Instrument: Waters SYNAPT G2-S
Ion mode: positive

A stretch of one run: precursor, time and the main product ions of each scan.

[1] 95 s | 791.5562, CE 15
125.0028 4
133.0848 8
184.0733 86
185.0749 9
493.4232 6
495.4423 6
519.4347 3
521.4541 13
601.5140 35
602.5140 15
603.5319 100
604.5358 46
605.5392 18
605.5552 5
623.4957 4
650.5205 4
783.0463 7
791.5536 21

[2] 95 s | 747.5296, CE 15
109.1032 5
133.0859 5
177.1139 10
184.0726 8
313.2659 5
313.2747 8
339.2891 12
436.3377 4
575.5006 62
576.4909 9
576.5009 27
576.5198 8
577.5186 100
578.5178 36
578.5288 18
613.3631 4
680.3336 4
713.3118 4

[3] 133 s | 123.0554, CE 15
105.0466 4
123.0560 100

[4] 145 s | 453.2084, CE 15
109.0991 1
155.0690 1
165.0494 1
176.1078 1
178.7862 1
188.1410 1
191.0612 1
201.1245 1
216.1776 1
313.2734 6
314.2765 1
347.2120 1
355.9732 1
370.8134 1
433.4084 1
436.2217 1
438.3372 1
453.2084 100

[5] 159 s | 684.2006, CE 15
147.0653 25
149.0455 13
207.0320 34
221.0851 47
225.0416 12
266.9948 9
267.0005 26
268.0017 10
281.0494 31
282.0489 10
324.9863 10
341.0164 100
342.0181 29
343.0142 26
355.0702 54
429.0877 73
430.0896 31
431.0856 14

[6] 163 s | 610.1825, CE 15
147.0649 18
148.0693 9
221.0810 28
221.0866 43
250.9668 13
266.9987 79
267.9987 24
268.9944 10
281.0507 64
282.0501 11
326.9707 12
355.0681 100
356.0638 20
356.0728 19
357.0630 10
357.0705 24
400.9833 26
610.1844 11

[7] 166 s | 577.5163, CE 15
105.1116 4
107.0864 2
109.1010 7
125.0004 16
135.1160 3
149.1339 3
155.0908 2
166.0633 4
184.0737 60
239.0943 2
253.1976 2
265.2629 3
266.2520 4
266.2578 2
400.9957 2
436.3192 2
542.5209 3
577.5150 100

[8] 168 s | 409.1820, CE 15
105.0712 2
125.0715 2
131.0834 1
153.0562 2
165.1674 1
186.0962 1
189.0961 3
203.1758 2
218.1393 2
232.0270 3
252.1466 2
272.1211 1
311.1560 1
354.4245 3
391.0745 1
391.1923 1
404.7248 2
409.1821 100

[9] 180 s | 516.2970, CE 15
119.0866 2
125.0000 14
126.0223 5
157.1016 2
159.1178 2
171.1172 4
184.0739 100
185.1348 3
209.1351 3
213.1648 3
227.1453 2
319.2433 5
337.2527 12
338.2603 4
459.2400 2
462.2687 12
463.2770 5
464.2766 4

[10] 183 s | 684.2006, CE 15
147.0668 29
207.0324 37
221.0835 47
221.0899 11
266.9980 23
267.9977 7
281.0517 18
324.9857 18
341.0180 100
342.0175 25
343.0150 18
355.0694 30
356.0722 8
377.4278 6
400.9869 7
429.0803 16
429.0904 37
430.0883 20

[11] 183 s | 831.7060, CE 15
124.9992 3
147.0661 10
149.0453 4
184.0736 100
185.0754 3
207.0331 9
221.0845 19
266.9984 15
281.0509 32
282.0497 4
326.9707 3
341.0180 16
342.0193 5
355.0685 37
356.0691 17
357.0676 5
415.0396 4
503.1033 3

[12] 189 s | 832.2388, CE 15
125.0003 6
147.0695 6
184.0732 100
207.0350 8
221.0836 27
266.9977 20
267.0032 6
281.0496 43
341.0135 11
341.0204 9
355.0686 69
356.0715 23
357.0638 7
357.0702 8
401.9843 7
415.0312 10
832.2321 7
832.2463 6
